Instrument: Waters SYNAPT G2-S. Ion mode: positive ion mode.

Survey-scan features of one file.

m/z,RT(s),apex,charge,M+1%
569.364,21,1.7e4,-,-
338.342,21,1.3e4,-,-
453.166,22,4.6e5,1,24
655.379,22,7.8e4,-,-
699.405,22,7.7e4,-,-
611.353,22,7.0e4,-,-
722.502,22,6.6e4,-,-
743.432,22,6.5e4,-,-
567.327,22,5.7e4,-,-
590.423,22,5.6e4,-,-
119.086,22,5.5e4,-,-
313.273,22,4.2e4,-,-
437.193,22,3.9e4,-,-
523.301,22,3.5e4,-,-
810.553,22,3.2e4,-,-
341.305,22,2.7e4,-,-
597.338,22,2.3e4,-,-
641.366,22,2.1e4,-,-
479.276,22,1.8e4,-,-
701.408,22,1.8e4,-,-
693.453,22,1.7e4,-,-
576.409,22,1.7e4,-,-
605.401,22,1.3e4,-,-
343.073,22,1.2e4,-,-
403.110,22,1.1e4,-,-
381.251,23,5.6e4,1,22
409.281,23,2.7e4,-,-
240.233,23,1.9e4,-,-
403.360,23,1.5e4,-,-
437.313,23,1.2e4,-,-
409.182,25,2.5e4,-,-
453.208,25,2.3e4,-,-
541.260,25,2.2e4,-,-
497.234,25,2.0e4,-,-
585.286,25,1.7e4,-,-
629.312,25,1.6e4,-,-
673.337,25,1.0e4,-,-
365.156,26,3.6e4,1,16
164.128,28,1.4e4,-,-
269.000,29,3.6e4,-,-
871.709,29,2.4e4,-,-
253.025,29,1.7e4,-,-
883.709,29,1.3e4,-,-
867.680,29,1.1e4,1,65
895.710,29,1.1e4,-,-
983.833,29,1.1e4,-,-
955.802,29,1.0e4,1,70
899.738,29,1.0e4,1,53
843.678,30,3.5e4,1,51
829.663,30,2.9e4,1,57
845.693,30,2.7e4,1,52
815.648,30,2.6e4,1,51
831.678,30,2.5e4,1,55
857.694,30,2.5e4,1,59
841.664,30,2.4e4,-,-
869.694,30,2.4e4,1,51
855.679,30,2.1e4,1,54
859.708,30,1.8e4,1,45
897.725,30,1.7e4,1,50
789.631,30,1.6e4,1,46
801.632,30,1.6e4,1,54
827.648,30,1.5e4,1,65
818.668,30,1.4e4,1,44
929.789,30,1.2e4,1,60
943.803,30,1.1e4,1,60
705.501,30,1.0e4,1,56
969.820,30,1.0e4,1,70
1003.202,30,9.3e3,1,61
901.754,30,9.1e3,-,-
731.133,31,7.5e5,1,40
715.159,31,1.7e5,1,41
112.896,31,4.2e4,-,-
114.893,31,2.5e4,-,-
1097.234,31,2.5e4,1,68
509.286,31,1.9e4,-,-
803.647,31,1.8e4,1,52
465.260,31,1.7e4,1,26
553.312,31,1.5e4,-,-
413.265,31,1.4e4,-,-
971.836,31,1.1e4,1,63
155.089,31,1.1e4,-,-
855.164,31,1.0e4,1,61
421.233,31,9.8e3,-,-
925.617,31,9.8e3,-,-
1002.203,31,9.1e3,-,-
171.063,32,4.5e5,1,7
610.182,32,3.7e4,1,62
457.270,32,3.4e4,1,28
429.239,32,2.8e4,1,28
684.200,32,2.4e4,1,69
536.163,32,1.9e4,-,-
243.083,32,1.7e4,-,-
441.296,32,1.4e4,1,34
853.166,32,1.3e4,2,61
1013.668,32,1.3e4,1,70
779.149,32,1.3e4,1,77
499.106,32,1.2e4,1,32
927.184,32,1.2e4,1,91
403.110,32,1.2e4,-,-
537.164,32,1.1e4,-,-
233.079,32,1.1e4,-,-
693.058,32,1.0e4,1,44
437.205,32,9.6e3,-,-
485.301,32,9.5e3,-,-
1057.693,32,9.4e3,1,53
259.115,32,9.4e3,-,-
705.128,32,9.3e3,-,-
707.488,32,9.1e3,-,-
332.331,33,4.5e6,1,25
360.362,33,2.1e6,1,25
514.533,33,1.7e5,1,40
458.471,33,1.6e5,1,36
368.424,33,1.2e5,-,-
486.502,33,9.8e4,1,39
550.627,33,8.3e4,1,41
668.616,33,4.5e4,-,-
326.378,33,4.0e4,-,-
666.600,33,3.3e4,-,-
694.631,33,3.1e4,-,-
696.646,33,2.4e4,-,-
358.367,33,2.0e4,-,-
522.595,33,1.7e4,1,39
1101.723,33,1.2e4,1,43
389.094,33,1.2e4,-,-
638.606,33,1.2e4,-,-
1145.748,33,1.1e4,1,57
570.595,33,9.8e3,-,-
304.300,34,6.0e5,-,-
277.105,34,1.6e5,1,11
321.131,34,1.5e5,1,12
365.156,34,6.4e4,-,-
430.388,34,5.0e4,-,-
402.357,34,5.0e4,-,-
217.105,34,3.7e4,-,-
305.156,34,3.1e4,-,-
409.182,34,3.1e4,-,-
317.099,34,2.2e4,-,-
453.208,34,2.0e4,-,-
301.125,34,1.4e4,-,-
333.095,34,1.1e4,-,-
245.100,35,7.0e5,1,9
261.074,35,4.2e5,1,9
303.084,35,1.7e4,-,-
212.843,35,1.0e4,-,-
333.059,35,1.0e4,-,-
287.109,35,9.9e3,-,-
268.003,36,1.3e4,-,-
173.079,37,7.8e4,1,7
269.000,37,5.0e4,1,11
335.110,39,9.1e4,1,14
319.136,39,5.1e4,1,14
381.251,39,1.3e4,1,23
787.618,40,1.1e4,1,52
872.715,41,1.1e4,-,-
305.099,43,2.3e4,1,16
289.125,43,1.4e4,-,-
156.089,43,1.3e4,-,-
813.633,43,1.2e4,-,-
391.098,43,1.1e4,-,-
817.663,44,2.5e4,-,-
349.089,44,2.1e4,1,16
259.079,44,1.7e4,-,-
333.115,44,9.3e3,-,-
303.047,45,1.1e4,-,-
275.053,46,2.9e4,1,11
249.074,46,9.2e3,-,-
233.100,47,2.3e4,1,11
305.063,47,1.1e4,-,-
393.151,47,1.0e4,-,-
277.068,48,2.0e5,1,10
261.095,48,1.1e5,1,11
219.084,48,1.9e4,-,-
205.069,49,3.1e4,-,-
336.690,49,1.2e4,-,-
351.104,50,1.6e4,-,-
470.577,50,9.6e3,-,-
189.074,51,2.7e5,1,6
721.499,51,1.2e4,1,49
279.153,51,9.1e3,-,-
922.417,54,1.0e4,-,-
806.236,57,9.9e4,1,49
173.042,57,6.2e4,1,7
114.067,58,2.5e4,-,-
208.155,58,1.0e4,-,-
162.113,59,1.6e4,-,-
339.068,60,3.7e4,1,13
323.095,60,1.1e4,-,-
240.232,63,3.1e4,-,-
268.263,63,1.5e4,-,-
337.089,65,1.8e4,1,11
115.038,65,1.4e4,-,-
523.470,65,1.0e4,1,39
842.245,66,6.3e4,1,49
174.077,66,5.4e4,1,9
617.146,68,1.2e4,1,36
675.199,70,3.1e4,1,40
751.230,71,7.6e5,1,44
247.136,71,6.9e4,1,12
320.074,72,1.4e5,1,9
282.118,72,1.2e5,1,12
